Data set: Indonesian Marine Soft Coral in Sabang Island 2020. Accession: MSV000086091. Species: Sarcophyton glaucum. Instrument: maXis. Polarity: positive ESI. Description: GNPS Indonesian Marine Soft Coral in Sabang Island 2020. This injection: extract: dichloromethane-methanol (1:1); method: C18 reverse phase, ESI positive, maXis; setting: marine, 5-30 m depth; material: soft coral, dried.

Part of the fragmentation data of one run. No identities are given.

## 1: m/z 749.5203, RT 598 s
mz & height \\
749.520 & 999 \\
497.306 & 175 \\
493.274 & 79 \\
498.309 & 49 \\
184.054 & 45 \\
313.264 & 32 \\
494.276 & 26 \\
746.565 & 21 \\
747.564 & 17 \\
499.311 & 12 \\

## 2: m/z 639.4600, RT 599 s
mz & height \\
639.459 & 999 \\
581.452 & 275 \\
637.447 & 150 \\
353.199 & 145 \\
500.481 & 141 \\
579.436 & 102 \\
518.494 & 86 \\
582.455 & 76 \\
323.187 & 72 \\
339.181 & 68 \\

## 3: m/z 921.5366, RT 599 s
mz & height \\
625.221 & 999 \\
643.233 & 443 \\
626.223 & 410 \\
627.222 & 398 \\
644.233 & 185 \\
645.235 & 156 \\
628.222 & 138 \\
903.523 & 138 \\
921.535 & 118 \\
642.225 & 91 \\

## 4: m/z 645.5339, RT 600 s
mz & height \\
502.495 & 999 \\
520.505 & 929 \\
264.255 & 801 \\
642.479 & 770 \\
503.499 & 421 \\
521.510 & 387 \\
643.483 & 340 \\
280.251 & 301 \\
265.259 & 177 \\
535.321 & 104 \\

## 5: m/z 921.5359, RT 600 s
mz & height \\
625.221 & 999 \\
626.225 & 423 \\
643.231 & 411 \\
627.222 & 378 \\
644.235 & 222 \\
645.230 & 198 \\
921.533 & 130 \\
628.222 & 116 \\
903.523 & 109 \\
642.223 & 103 \\

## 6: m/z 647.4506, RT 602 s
mz & height \\
647.449 & 999 \\
520.507 & 740 \\
502.495 & 699 \\
264.255 & 581 \\
503.498 & 272 \\
521.510 & 246 \\
280.251 & 238 \\
535.321 & 175 \\
265.259 & 150 \\
645.502 & 117 \\

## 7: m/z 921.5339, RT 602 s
mz & height \\
625.222 & 999 \\
643.233 & 453 \\
626.225 & 414 \\
627.220 & 368 \\
644.235 & 196 \\
645.229 & 155 \\
903.526 & 139 \\
628.222 & 134 \\
921.536 & 129 \\
642.227 & 84 \\

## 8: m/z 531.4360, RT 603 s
mz & height \\
531.436 & 999 \\
529.420 & 103 \\
407.308 & 52 \\
405.327 & 25 \\
528.413 & 22 \\
408.311 & 14 \\
427.316 & 9 \\
449.358 & 9 \\
447.342 & 7 \\
109.075 & 6 \\

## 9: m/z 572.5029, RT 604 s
mz & height \\
147.095 & 999 \\
569.410 & 769 \\
173.111 & 578 \\
569.452 & 575 \\
109.074 & 516 \\
145.081 & 498 \\
313.205 & 463 \\
161.111 & 461 \\
211.128 & 453 \\
570.514 & 452 \\

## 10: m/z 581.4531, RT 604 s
mz & height \\
325.204 & 999 \\
581.452 & 640 \\
326.207 & 222 \\
107.059 & 176 \\
267.198 & 147 \\
159.096 & 89 \\
133.077 & 65 \\
285.211 & 65 \\
173.112 & 65 \\
147.095 & 60 \\

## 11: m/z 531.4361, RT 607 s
mz & height \\
531.436 & 999 \\
529.422 & 153 \\
389.294 & 30 \\
528.411 & 11 \\
419.342 & 6 \\
403.313 & 6 \\
391.316 & 5 \\
390.300 & 5 \\
407.305 & 5 \\

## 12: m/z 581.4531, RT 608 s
mz & height \\
325.204 & 999 \\
581.452 & 477 \\
326.207 & 235 \\
107.059 & 202 \\
578.446 & 88 \\
579.441 & 75 \\
159.096 & 71 \\
267.197 & 64 \\
133.078 & 57 \\
147.094 & 52 \\

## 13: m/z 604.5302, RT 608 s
mz & height \\
267.198 & 999 \\
159.096 & 735 \\
285.208 & 626 \\
147.095 & 557 \\
173.112 & 442 \\
211.130 & 405 \\
227.164 & 401 \\
225.148 & 349 \\
161.111 & 336 \\
303.223 & 327 \\

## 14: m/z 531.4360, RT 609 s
mz & height \\
529.419 & 999 \\
531.435 & 758 \\
391.313 & 27 \\

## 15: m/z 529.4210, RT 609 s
mz & height \\
529.420 & 999 \\
527.405 & 84 \\
511.406 & 17 \\
391.312 & 16 \\
389.294 & 10 \\
407.304 & 10 \\
405.327 & 6 \\
147.095 & 5 \\
283.250 & 5 \\

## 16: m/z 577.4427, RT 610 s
mz & height \\
577.442 & 999 \\
325.204 & 924 \\
575.410 & 226 \\
575.462 & 141 \\
295.176 & 120 \\
107.059 & 116 \\
323.187 & 103 \\
285.208 & 70 \\
133.077 & 68 \\
159.095 & 66 \\

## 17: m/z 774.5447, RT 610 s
mz & height \\
731.500 & 999 \\
774.545 & 924 \\
163.987 & 617 \\
732.506 & 440 \\
633.522 & 394 \\
120.941 & 388 \\
463.217 & 234 \\
307.289 & 226 \\
634.526 & 199 \\
184.054 & 141 \\

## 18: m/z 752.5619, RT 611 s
mz & height \\
361.266 & 999 \\
392.286 & 272 \\
362.269 & 247 \\
307.289 & 125 \\
294.305 & 109 \\
203.162 & 109 \\
611.540 & 80 \\
630.542 & 76 \\
119.061 & 73 \\
393.289 & 63 \\

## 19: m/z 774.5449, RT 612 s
mz & height \\
731.500 & 999 \\
774.546 & 873 \\
163.988 & 627 \\
732.504 & 391 \\
633.523 & 355 \\
120.941 & 279 \\
463.218 & 225 \\
634.529 & 190 \\
307.288 & 160 \\
733.510 & 112 \\

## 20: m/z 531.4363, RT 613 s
mz & height \\
531.435 & 999 \\
529.420 & 472 \\
262.240 & 226 \\
280.251 & 45 \\
250.238 & 27 \\
528.406 & 22 \\
469.360 & 20 \\
109.074 & 18 \\
391.309 & 13 \\
529.363 & 12 \\

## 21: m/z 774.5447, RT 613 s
mz & height \\
731.501 & 999 \\
774.545 & 991 \\
163.988 & 570 \\
732.504 & 517 \\
633.524 & 410 \\
307.289 & 262 \\
120.942 & 224 \\
634.527 & 189 \\
463.217 & 182 \\
145.975 & 140 \\

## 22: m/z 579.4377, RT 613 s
mz & height \\
579.439 & 999 \\
325.204 & 466 \\
577.431 & 271 \\
327.219 & 214 \\
323.189 & 107 \\
321.172 & 70 \\
107.059 & 69 \\
326.209 & 65 \\
262.241 & 56 \\
159.097 & 48 \\

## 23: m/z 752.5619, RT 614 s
mz & height \\
361.266 & 999 \\
392.285 & 283 \\
362.269 & 270 \\
749.556 & 251 \\
750.561 & 183 \\
307.289 & 138 \\
203.161 & 128 \\
294.304 & 116 \\
611.540 & 81 \\
269.213 & 61 \\

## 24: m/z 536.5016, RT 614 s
mz & height \\
262.240 & 999 \\
263.243 & 195 \\
280.252 & 183 \\
250.239 & 72 \\
256.251 & 51 \\
281.255 & 42 \\
94.037 & 35 \\
518.491 & 31 \\
264.251 & 30 \\
533.447 & 21 \\

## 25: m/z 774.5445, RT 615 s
mz & height \\
731.500 & 999 \\
774.545 & 896 \\
163.988 & 567 \\
732.505 & 483 \\
633.523 & 447 \\
307.288 & 249 \\
463.218 & 215 \\
120.941 & 194 \\
634.526 & 173 \\
733.507 & 117 \\

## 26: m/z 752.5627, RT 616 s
mz & height \\
361.265 & 999 \\
362.269 & 302 \\
392.285 & 261 \\
749.555 & 133 \\
307.289 & 123 \\
203.162 & 97 \\
611.538 & 96 \\
294.305 & 86 \\
393.288 & 84 \\
269.214 & 73 \\

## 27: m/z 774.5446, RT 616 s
mz & height \\
731.502 & 999 \\
774.545 & 951 \\
163.988 & 697 \\
732.505 & 508 \\
633.523 & 449 \\
463.218 & 299 \\
120.941 & 258 \\
634.526 & 258 \\
307.290 & 198 \\
733.508 & 119 \\

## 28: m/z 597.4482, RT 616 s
mz & height \\
597.448 & 999 \\
579.437 & 245 \\
341.199 & 192 \\
595.443 & 173 \\
580.444 & 109 \\
342.203 & 60 \\
285.171 & 50 \\
216.096 & 48 \\
217.103 & 44 \\
323.186 & 41 \\

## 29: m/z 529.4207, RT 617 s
mz & height \\
529.418 & 999 \\
527.398 & 84 \\
417.325 & 73 \\
526.575 & 45 \\
527.259 & 42 \\
273.166 & 40 \\
283.252 & 35 \\
418.335 & 27 \\
347.297 & 22 \\
267.117 & 22 \\

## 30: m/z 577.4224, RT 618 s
mz & height \\
577.423 & 999 \\
575.463 & 187 \\
321.171 & 157 \\
196.078 & 124 \\
323.188 & 114 \\
575.425 & 90 \\
325.200 & 70 \\
574.456 & 69 \\
322.175 & 53 \\
301.205 & 47 \\

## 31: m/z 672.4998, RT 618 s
mz & height \\
672.501 & 999 \\
416.254 & 739 \\
352.253 & 369 \\
608.501 & 290 \\
417.256 & 234 \\
609.502 & 110 \\
353.254 & 104 \\
418.253 & 75 \\
670.512 & 59 \\
218.136 & 44 \\

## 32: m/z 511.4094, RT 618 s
mz & height \\
511.409 & 999 \\
508.580 & 109 \\
283.253 & 57 \\
256.252 & 55 \\
509.389 & 53 \\
509.584 & 35 \\
282.269 & 32 \\
254.235 & 22 \\
356.379 & 19 \\
235.194 & 13 \\

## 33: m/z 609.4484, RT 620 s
mz & height \\
609.448 & 999 \\
353.200 & 177 \\
354.202 & 47 \\
341.200 & 35 \\
351.185 & 15 \\
607.456 & 13 \\
355.211 & 12 \\
147.097 & 7 \\
342.203 & 6 \\
352.383 & 6 \\

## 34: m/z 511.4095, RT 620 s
mz & height \\
511.409 & 999 \\
282.267 & 252 \\
508.579 & 206 \\
254.236 & 151 \\
283.249 & 111 \\
509.397 & 86 \\
271.262 & 85 \\
509.581 & 84 \\
256.251 & 82 \\
255.235 & 49 \\

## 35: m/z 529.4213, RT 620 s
mz & height \\
529.420 & 999 \\
527.416 & 62 \\
509.387 & 30 \\
273.163 & 28 \\
527.320 & 23 \\
526.578 & 22 \\
211.084 & 14 \\

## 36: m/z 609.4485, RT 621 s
mz & height \\
609.449 & 999 \\
353.200 & 203 \\
354.203 & 50 \\
355.212 & 8 \\
607.435 & 8 \\
351.186 & 6 \\
133.078 & 5 \\

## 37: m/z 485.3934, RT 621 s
mz & height \\
485.394 & 999 \\
221.103 & 68 \\
195.081 & 63 \\
109.072 & 52 \\
135.092 & 50 \\
181.063 & 45 \\
251.109 & 42 \\
67.022 & 42 \\
237.092 & 41 \\
85.000 & 41 \\

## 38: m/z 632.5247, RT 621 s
mz & height \\
632.522 & 999 \\
327.218 & 867 \\
629.466 & 743 \\
225.148 & 617 \\
630.481 & 616 \\
253.180 & 493 \\
328.223 & 443 \\
145.080 & 322 \\
299.191 & 312 \\
133.077 & 289 \\

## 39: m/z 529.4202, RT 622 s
mz & height \\
529.421 & 999 \\
417.327 & 18 \\
527.417 & 15 \\
203.158 & 14 \\
416.325 & 14 \\
513.358 & 12 \\
466.275 & 12 \\
277.164 & 11 \\
152.052 & 10 \\
159.094 & 10 \\

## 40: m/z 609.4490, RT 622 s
mz & height \\
609.449 & 999 \\
353.200 & 225 \\
354.205 & 47 \\
607.432 & 44 \\
355.206 & 11 \\
549.424 & 7 \\
159.094 & 6 \\

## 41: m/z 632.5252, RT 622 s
mz & height \\
629.474 & 999 \\
327.220 & 641 \\
630.481 & 500 \\
253.181 & 443 \\
319.215 & 442 \\
147.094 & 275 \\
225.149 & 273 \\
630.569 & 251 \\
159.093 & 239 \\
171.096 & 230 \\

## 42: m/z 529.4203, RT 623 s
mz & height \\
529.421 & 999 \\
527.398 & 40 \\
417.323 & 17 \\
273.179 & 15 \\
402.308 & 15 \\
123.015 & 14 \\
501.410 & 13 \\
212.145 & 10 \\
158.946 & 10 \\
197.061 & 9 \\

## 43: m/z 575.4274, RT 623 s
mz & height \\
575.427 & 999 \\
463.302 & 202 \\
573.453 & 98 \\
464.303 & 50 \\
321.175 & 40 \\
351.171 & 40 \\
573.504 & 25 \\
191.014 & 24 \\
572.440 & 22 \\
572.504 & 22 \\

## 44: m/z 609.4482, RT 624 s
mz & height \\
609.448 & 999 \\
353.200 & 292 \\
607.434 & 201 \\
354.203 & 85 \\
351.185 & 36 \\
225.148 & 27 \\
159.096 & 27 \\
341.199 & 26 \\
147.094 & 24 \\
145.078 & 23 \\

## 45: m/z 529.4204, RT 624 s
mz & height \\
529.421 & 999 \\
527.403 & 62 \\
276.258 & 28 \\
273.166 & 24 \\
212.146 & 22 \\
179.048 & 19 \\
527.260 & 16 \\
147.096 & 16 \\
123.056 & 15 \\
132.075 & 14 \\

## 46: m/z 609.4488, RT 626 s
mz & height \\
609.448 & 999 \\
353.201 & 357 \\
354.204 & 80 \\
341.201 & 78 \\
607.433 & 61 \\
225.148 & 55 \\
119.060 & 35 \\
145.078 & 34 \\
253.180 & 34 \\
159.096 & 31 \\

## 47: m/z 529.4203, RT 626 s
mz & height \\
529.420 & 999 \\
276.258 & 24 \\
511.406 & 15 \\
377.293 & 14 \\
256.252 & 9 \\
275.188 & 8 \\
513.417 & 8 \\
527.411 & 8 \\
123.054 & 7 \\
277.262 & 7 \\

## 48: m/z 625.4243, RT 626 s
mz & height \\
622.029 & 999 \\
323.188 & 402 \\
623.465 & 260 \\
623.031 & 226 \\
540.004 & 118 \\
341.199 & 85 \\
324.192 & 83 \\
563.443 & 50 \\
477.987 & 49 \\
84.999 & 48 \\

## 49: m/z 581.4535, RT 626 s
mz & height \\
581.453 & 999 \\
579.437 & 786 \\
325.204 & 359 \\
578.431 & 121 \\
326.206 & 112 \\
323.184 & 101 \\
327.220 & 74 \\
578.505 & 68 \\
474.314 & 45 \\
95.059 & 44 \\

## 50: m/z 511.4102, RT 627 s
mz & height \\
511.409 & 999 \\
238.165 & 144 \\
508.585 & 85 \\
256.255 & 41 \\
283.252 & 38 \\
107.058 & 33 \\
239.167 & 32 \\
149.110 & 28 \\
81.041 & 24 \\
135.095 & 24 \\

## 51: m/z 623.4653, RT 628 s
mz & height \\
540.006 & 999 \\
623.464 & 836 \\
620.533 & 361 \\
477.984 & 351 \\
558.016 & 263 \\
475.988 & 233 \\
84.999 & 150 \\
415.969 & 138 \\
621.537 & 134 \\
455.987 & 134 \\

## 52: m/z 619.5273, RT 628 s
mz & height \\
619.527 & 999 \\
540.005 & 781 \\
363.280 & 535 \\
477.984 & 263 \\
455.981 & 201 \\
475.987 & 174 \\
393.962 & 162 \\
558.015 & 147 \\
364.282 & 141 \\
413.968 & 105 \\

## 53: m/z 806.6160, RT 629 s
mz & height \\
806.615 & 999 \\
803.620 & 17 \\
184.055 & 10 \\
804.645 & 6 \\

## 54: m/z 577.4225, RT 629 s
mz & height \\
577.422 & 999 \\
321.174 & 13 \\
339.183 & 9 \\
575.462 & 8 \\
575.418 & 8 \\
325.202 & 6 \\

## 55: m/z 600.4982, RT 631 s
mz & height \\
177.072 & 999 \\
163.054 & 809 \\
281.177 & 438 \\
299.187 & 434 \\
598.482 & 423 \\
197.114 & 382 \\
253.182 & 347 \\
597.448 & 336 \\
145.079 & 255 \\
343.217 & 235 \\

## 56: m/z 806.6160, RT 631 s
mz & height \\
806.615 & 999 \\
803.625 & 27 \\
804.634 & 16 \\
739.571 & 8 \\
738.581 & 7 \\
802.626 & 7 \\
499.336 & 6 \\
401.295 & 6 \\
685.474 & 5 \\

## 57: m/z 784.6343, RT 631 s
mz & height \\
276.256 & 999 \\
586.554 & 311 \\
277.260 & 263 \\
328.312 & 235 \\
259.230 & 202 \\
294.268 & 169 \\
604.567 & 163 \\
424.375 & 147 \\
605.573 & 130 \\
587.559 & 119 \\

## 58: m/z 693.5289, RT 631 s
mz & height \\
693.529 & 999 \\
411.267 & 38 \\
691.508 & 28 \\
128.117 & 17 \\
651.488 & 15 \\
690.500 & 14 \\
440.275 & 13 \\
690.533 & 13 \\
353.220 & 11 \\
436.279 & 10 \\

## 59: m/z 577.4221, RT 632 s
mz & height \\
577.422 & 999 \\
325.204 & 76 \\
323.188 & 47 \\
321.174 & 33 \\
575.461 & 29 \\
575.429 & 23 \\
294.228 & 16 \\
575.392 & 16 \\
574.454 & 12 \\
81.042 & 10 \\

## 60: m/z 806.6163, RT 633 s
mz & height \\
806.619 & 999 \\
803.623 & 110 \\
804.622 & 53 \\
738.567 & 45 \\
333.155 & 26 \\
104.081 & 25 \\
739.574 & 23 \\
499.339 & 19 \\
685.493 & 16 \\
184.055 & 15 \\

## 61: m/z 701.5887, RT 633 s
mz & height \\
255.197 & 999 \\
97.073 & 884 \\
409.377 & 674 \\
311.264 & 626 \\
161.111 & 490 \\
147.093 & 433 \\
83.056 & 407 \\
699.528 & 397 \\
149.111 & 369 \\
201.146 & 359 \\

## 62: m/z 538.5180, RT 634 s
mz & height \\
264.256 & 999 \\
265.259 & 218 \\
282.267 & 171 \\
252.256 & 91 \\
283.270 & 40 \\
520.506 & 30 \\
253.258 & 26 \\

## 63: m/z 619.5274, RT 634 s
mz & height \\
619.527 & 999 \\
540.005 & 841 \\
363.279 & 450 \\
477.986 & 291 \\
475.991 & 256 \\
558.016 & 226 \\
455.984 & 173 \\
617.478 & 150 \\
393.962 & 129 \\
560.500 & 120 \\

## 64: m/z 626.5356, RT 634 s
mz & height \\
626.536 & 999 \\
560.500 & 925 \\
623.464 & 839 \\
624.469 & 510 \\
623.034 & 420 \\
561.505 & 264 \\
624.517 & 240 \\
624.034 & 174 \\
84.999 & 151 \\
367.218 & 131 \\

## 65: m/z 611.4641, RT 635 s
mz & height \\
611.464 & 999 \\
355.216 & 234 \\
609.482 & 89 \\
609.458 & 82 \\
608.671 & 73 \\
357.232 & 46 \\
609.674 & 43 \\
325.204 & 26 \\
296.322 & 22 \\
340.311 & 22 \\

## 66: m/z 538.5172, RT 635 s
mz & height \\
264.256 & 999 \\
265.259 & 206 \\
282.267 & 173 \\
252.255 & 117 \\
283.270 & 40 \\
253.259 & 28 \\
256.250 & 23 \\

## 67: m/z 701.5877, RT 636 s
mz & height \\
97.074 & 999 \\
409.376 & 894 \\
255.197 & 886 \\
311.263 & 583 \\
149.110 & 521 \\
83.056 & 433 \\
699.533 & 417 \\
147.095 & 363 \\
161.111 & 350 \\
203.163 & 338 \\

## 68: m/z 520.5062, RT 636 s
mz & height \\
264.255 & 999 \\
282.267 & 166 \\
265.257 & 163 \\
252.256 & 118 \\
517.364 & 57 \\
518.370 & 37 \\
283.271 & 32 \\
253.255 & 31 \\
296.319 & 31 \\
195.083 & 30 \\

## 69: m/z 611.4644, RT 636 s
mz & height \\
611.465 & 999 \\
609.484 & 436 \\
325.204 & 255 \\
608.667 & 213 \\
355.215 & 207 \\
609.674 & 110 \\
353.205 & 100 \\
267.196 & 81 \\
296.317 & 68 \\
352.383 & 68 \\

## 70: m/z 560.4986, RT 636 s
mz & height \\
557.452 & 999 \\
558.455 & 512 \\
558.521 & 140 \\
175.089 & 94 \\
95.060 & 69 \\
145.079 & 65 \\
303.183 & 59 \\
303.226 & 59 \\
197.119 & 54 \\
193.101 & 50 \\

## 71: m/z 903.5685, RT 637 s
mz & height \\
625.265 & 999 \\
903.569 & 828 \\
626.268 & 404 \\
538.253 & 381 \\
565.241 & 244 \\
885.558 & 228 \\
537.246 & 194 \\
607.256 & 178 \\
886.559 & 158 \\
581.274 & 144 \\

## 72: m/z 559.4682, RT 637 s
mz & height \\
557.452 & 999 \\
559.466 & 743 \\
430.338 & 79 \\
175.089 & 56 \\
431.341 & 36 \\
556.443 & 32 \\
557.379 & 27 \\
151.050 & 27 \\
135.054 & 26 \\
147.095 & 25 \\

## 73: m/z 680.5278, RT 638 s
mz & height \\
680.527 & 999 \\
424.279 & 299 \\
616.529 & 267 \\
360.279 & 128 \\
617.531 & 123 \\
609.488 & 73 \\
399.241 & 68 \\
425.280 & 61 \\
677.537 & 51 \\
325.205 & 51 \\

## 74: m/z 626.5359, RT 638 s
mz & height \\
626.534 & 999 \\
623.032 & 463 \\
369.232 & 255 \\
623.470 & 229 \\
624.518 & 210 \\
624.466 & 191 \\
84.999 & 141 \\
311.211 & 115 \\
624.028 & 111 \\
565.457 & 90 \\

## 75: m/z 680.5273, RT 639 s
mz & height \\
680.526 & 999 \\
616.527 & 322 \\
424.281 & 313 \\
360.278 & 177 \\
609.481 & 161 \\
325.204 & 154 \\
617.531 & 100 \\
425.283 & 96 \\
610.486 & 77 \\
677.529 & 50 \\

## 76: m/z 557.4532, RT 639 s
mz & height \\
557.454 & 999 \\
555.439 & 148 \\
302.275 & 43 \\
301.205 & 39 \\
555.313 & 33 \\
185.116 & 31 \\
225.028 & 26 \\
554.620 & 24 \\
223.053 & 24 \\
135.057 & 24 \\

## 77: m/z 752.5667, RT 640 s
mz & height \\
752.577 & 999 \\
361.266 & 736 \\
392.284 & 241 \\
362.270 & 207 \\
307.288 & 112 \\
203.163 & 82 \\
133.078 & 68 \\
294.303 & 68 \\
469.310 & 63 \\
611.537 & 54 \\

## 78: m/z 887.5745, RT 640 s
mz & height \\
591.259 & 999 \\
609.270 & 752 \\
887.571 & 434 \\
592.264 & 369 \\
610.275 & 298 \\
608.264 & 161 \\
549.248 & 139 \\
869.561 & 103 \\
593.262 & 86 \\
531.234 & 83 \\

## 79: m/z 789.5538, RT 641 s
mz & height \\
789.552 & 999 \\
786.594 & 149 \\
787.592 & 114 \\
729.528 & 108 \\
297.087 & 70 \\
279.073 & 62 \\
677.425 & 51 \\
617.405 & 47 \\
730.533 & 47 \\
235.079 & 26 \\

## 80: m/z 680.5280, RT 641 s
mz & height \\
680.526 & 999 \\
424.281 & 338 \\
616.531 & 257 \\
360.279 & 198 \\
617.534 & 96 \\
425.285 & 94 \\
677.456 & 73 \\
678.460 & 59 \\
609.483 & 56 \\
677.529 & 56 \\

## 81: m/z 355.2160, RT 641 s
mz & height \\
355.214 & 999 \\
353.146 & 94 \\
353.180 & 61 \\
265.140 & 59 \\
279.149 & 50 \\

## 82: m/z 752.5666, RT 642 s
mz & height \\
752.577 & 999 \\
361.266 & 620 \\
362.269 & 158 \\
392.286 & 148 \\
307.289 & 101 \\
469.312 & 87 \\
203.162 & 62 \\
611.539 & 55 \\
393.290 & 52 \\
749.596 & 50 \\

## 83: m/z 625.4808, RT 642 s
mz & height \\
625.480 & 999 \\
622.029 & 824 \\
623.032 & 280 \\
565.458 & 147 \\
369.232 & 123 \\
540.005 & 110 \\
623.459 & 59 \\
370.235 & 47 \\
311.211 & 40 \\
99.017 & 40 \\

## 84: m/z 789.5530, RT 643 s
mz & height \\
789.552 & 999 \\
786.591 & 144 \\
279.074 & 133 \\
787.609 & 107 \\
297.087 & 106 \\
729.532 & 96 \\
730.532 & 70 \\
207.084 & 48 \\
280.079 & 41 \\
617.401 & 38 \\

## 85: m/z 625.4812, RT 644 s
mz & height \\
625.481 & 999 \\
622.028 & 878 \\
623.033 & 243 \\
565.457 & 140 \\
540.004 & 129 \\
623.461 & 96 \\
477.983 & 58 \\
566.462 & 56 \\
99.017 & 54 \\
559.467 & 36 \\

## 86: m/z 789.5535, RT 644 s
mz & height \\
789.551 & 999 \\
279.074 & 181 \\
787.613 & 108 \\
297.086 & 93 \\
786.614 & 91 \\
729.533 & 74 \\
251.079 & 59 \\
280.079 & 53 \\
730.542 & 44 \\
233.067 & 41 \\

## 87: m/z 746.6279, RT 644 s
mz & height \\
746.628 & 999 \\
182.061 & 241 \\
184.054 & 224 \\
743.557 & 203 \\
744.565 & 125 \\
744.050 & 109 \\
685.464 & 61 \\
745.053 & 41 \\
686.469 & 25 \\
183.062 & 20 \\

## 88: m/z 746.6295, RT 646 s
mz & height \\
746.629 & 999 \\
184.054 & 273 \\
182.060 & 243 \\
743.555 & 174 \\
744.050 & 164 \\
744.560 & 99 \\
375.241 & 43 \\
513.421 & 39 \\
685.467 & 32 \\
183.064 & 30 \\

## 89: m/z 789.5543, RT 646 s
mz & height \\
789.554 & 999 \\
297.087 & 295 \\
279.073 & 258 \\
729.530 & 160 \\
787.620 & 121 \\
786.596 & 105 \\
787.555 & 57 \\
353.151 & 56 \\
184.054 & 52 \\
194.985 & 47 \\

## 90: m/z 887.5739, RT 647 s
mz & height \\
591.260 & 999 \\
609.270 & 484 \\
592.262 & 423 \\
887.573 & 278 \\
610.273 & 186 \\
608.263 & 140 \\
869.563 & 111 \\
531.238 & 108 \\
593.267 & 80 \\
559.232 & 80 \\

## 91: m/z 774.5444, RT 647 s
mz & height \\
772.578 & 999 \\
731.503 & 883 \\
774.544 & 838 \\
163.988 & 547 \\
633.521 & 427 \\
732.503 & 410 \\
463.221 & 266 \\
771.561 & 211 \\
634.523 & 209 \\
307.290 & 199 \\

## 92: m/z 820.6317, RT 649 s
mz & height \\
820.631 & 999 \\
817.614 & 22 \\
818.617 & 17 \\
496.317 & 5 \\

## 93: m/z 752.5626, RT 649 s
mz & height \\
361.265 & 999 \\
362.269 & 292 \\
392.285 & 285 \\
203.161 & 141 \\
307.287 & 128 \\
611.538 & 99 \\
294.305 & 96 \\
133.078 & 72 \\
119.060 & 60 \\
121.077 & 59 \\

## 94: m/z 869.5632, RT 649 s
mz & height \\
869.563 & 999 \\
591.260 & 477 \\
592.263 & 207 \\
593.269 & 107 \\
104.080 & 36 \\
867.668 & 31 \\
594.268 & 22 \\
132.078 & 19 \\
866.656 & 12 \\
685.616 & 11 \\

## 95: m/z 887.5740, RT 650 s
mz & height \\
591.260 & 999 \\
609.270 & 481 \\
592.263 & 415 \\
887.574 & 271 \\
610.274 & 191 \\
608.263 & 135 \\
531.238 & 112 \\
869.563 & 110 \\
559.234 & 93 \\
593.265 & 83 \\

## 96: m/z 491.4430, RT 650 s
mz & height \\
235.190 & 999 \\
236.193 & 233 \\
165.107 & 223 \\
253.202 & 152 \\
151.090 & 148 \\
81.004 & 79 \\
179.123 & 78 \\
113.071 & 63 \\
147.095 & 61 \\
95.021 & 58 \\

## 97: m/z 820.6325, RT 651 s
mz & height \\
820.631 & 999 \\
818.619 & 58 \\
817.641 & 51 \\
817.603 & 47 \\
759.533 & 19 \\
816.641 & 16 \\
329.147 & 14 \\
184.058 & 13 \\
348.136 & 13 \\
490.198 & 12 \\

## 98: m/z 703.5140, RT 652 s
mz & height \\
703.515 & 999 \\
591.387 & 151 \\
592.389 & 50 \\
479.260 & 34 \\
168.043 & 19 \\
701.562 & 16 \\
701.523 & 15 \\
255.196 & 14 \\
462.288 & 13 \\
593.392 & 13 \\

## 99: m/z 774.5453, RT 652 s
mz & height \\
774.547 & 999 \\
731.502 & 919 \\
772.576 & 652 \\
163.987 & 598 \\
633.521 & 422 \\
732.503 & 406 \\
307.288 & 238 \\
771.569 & 207 \\
120.941 & 207 \\
463.216 & 165 \\

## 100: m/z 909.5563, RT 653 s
mz & height \\
631.255 & 999 \\
909.557 & 858 \\
632.256 & 437 \\
537.228 & 201 \\
555.235 & 148 \\
587.264 & 143 \\
613.245 & 137 \\
581.214 & 131 \\
633.259 & 102 \\
538.229 & 82 \\
